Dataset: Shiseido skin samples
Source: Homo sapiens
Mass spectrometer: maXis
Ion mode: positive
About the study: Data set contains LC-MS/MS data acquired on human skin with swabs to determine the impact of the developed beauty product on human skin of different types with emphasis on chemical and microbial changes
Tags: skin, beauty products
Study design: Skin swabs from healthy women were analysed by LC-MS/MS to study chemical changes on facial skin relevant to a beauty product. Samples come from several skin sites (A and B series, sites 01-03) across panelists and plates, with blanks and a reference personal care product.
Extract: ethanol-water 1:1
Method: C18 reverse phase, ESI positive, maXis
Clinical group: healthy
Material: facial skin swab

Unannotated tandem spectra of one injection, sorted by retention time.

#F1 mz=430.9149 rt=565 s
# above 33% of base peak
90.9759 226.9518 294.9374
# 8-33%
227.9622 282.8744 297.1102 322.8690 340.0649 362.9414 370.9824 393.3729 429.2699
# below 8%
198.1439

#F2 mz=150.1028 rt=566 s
# above 33% of base peak
150.0994
# 8-33%
109.0779 111.0928 118.9659 133.0763

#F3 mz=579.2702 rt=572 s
# above 33% of base peak
164.9200
# 8-33%
142.9370 210.9312
# below 8%
241.9026 282.2917 308.9052 369.3449 375.0577 382.8313 415.1331 511.2798 564.9229 576.3322 579.2776

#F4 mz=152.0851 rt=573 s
# above 33% of base peak
152.0840
# 8-33%
85.0859 134.0720

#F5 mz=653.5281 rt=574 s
# above 33% of base peak
653.5296
# 8-33%
220.9531 269.2553 421.0804 425.3207 428.8429 521.8156 542.8082 651.7846
# below 8%
310.2805 395.2494 502.7669 520.8255 610.7286

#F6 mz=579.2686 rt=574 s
# above 33% of base peak
164.9207
# 8-33%
165.9194 210.9278 295.2756
# below 8%
142.9369 270.3179 374.8280 376.8965 390.8457 397.1434 403.1733 422.8188 511.2819 532.8675

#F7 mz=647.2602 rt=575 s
# above 33% of base peak
164.9190 232.9100 647.2537
# 8-33%
167.1474 232.9403 234.8999 284.8273 322.8689 330.8863 398.8625 422.8282 577.4720 605.4182 645.4716

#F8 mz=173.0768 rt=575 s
# above 33% of base peak
173.0777
# below 8%
123.7493

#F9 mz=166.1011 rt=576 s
# above 33% of base peak
166.0987
# 8-33%
109.0791 124.0861 125.0832 138.0733
# below 8%
138.1119

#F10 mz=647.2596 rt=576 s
# above 33% of base peak
164.9191 232.9085 647.2595
# 8-33%
119.0866 142.9374 239.0792 264.8434 273.1826 284.8372 447.9732 579.2648 643.9462 644.3976 645.4566

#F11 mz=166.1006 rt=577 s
# above 33% of base peak
124.0894 166.0990
# 8-33%
107.0492 107.0763 120.0658 125.0857 126.0625 148.0928 149.0898 149.1324

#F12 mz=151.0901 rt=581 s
# above 33% of base peak
151.0888
# 8-33%
84.0796 110.0840

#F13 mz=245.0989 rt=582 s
# above 33% of base peak
245.0959
# 8-33%
124.0862 151.9825 175.9546 176.0609 176.1041
# below 8%
83.8684 201.2160

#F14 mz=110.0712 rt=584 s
# above 33% of base peak
110.0720
# 8-33%
83.6102

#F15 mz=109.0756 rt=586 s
# above 33% of base peak
109.0754
# 8-33%
108.0807

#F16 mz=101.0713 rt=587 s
# above 33% of base peak
101.0715
# 8-33%
100.1135 101.1941

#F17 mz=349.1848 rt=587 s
# above 33% of base peak
349.1804
# 8-33%
120.0822 123.0422 269.2809 347.1710 347.2325
# below 8%
128.9061 149.8655 289.3493

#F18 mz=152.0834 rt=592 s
# above 33% of base peak
111.0615 124.0896 132.9855 152.0856
# 8-33%
137.1837

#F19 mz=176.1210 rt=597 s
# above 33% of base peak
90.9782 109.0818 134.0771 157.0802 159.1022
# 8-33%
141.8410

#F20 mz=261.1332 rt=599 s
# above 33% of base peak
250.9423 252.9280 261.1333
# 8-33%
148.9119 180.9253 197.9124 198.8986 202.8956 217.9788 218.0891 219.8987 226.9327 243.9234 250.9187

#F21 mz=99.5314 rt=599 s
# above 33% of base peak
88.0237 97.0283
# 8-33%
79.0180
# below 8%
74.9390 77.9987 79.0621 82.0240 87.0059 87.9444 91.0257 98.0045 98.0284

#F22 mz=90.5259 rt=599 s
# above 33% of base peak
79.0173 88.0226
# below 8%
79.5201 81.5206 82.5361 88.6229 88.6478 90.5269

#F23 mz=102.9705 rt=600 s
# above 33% of base peak
84.9597 102.9709
# 8-33%
79.0187 88.0230 97.0288
# below 8%
89.0226 91.0300
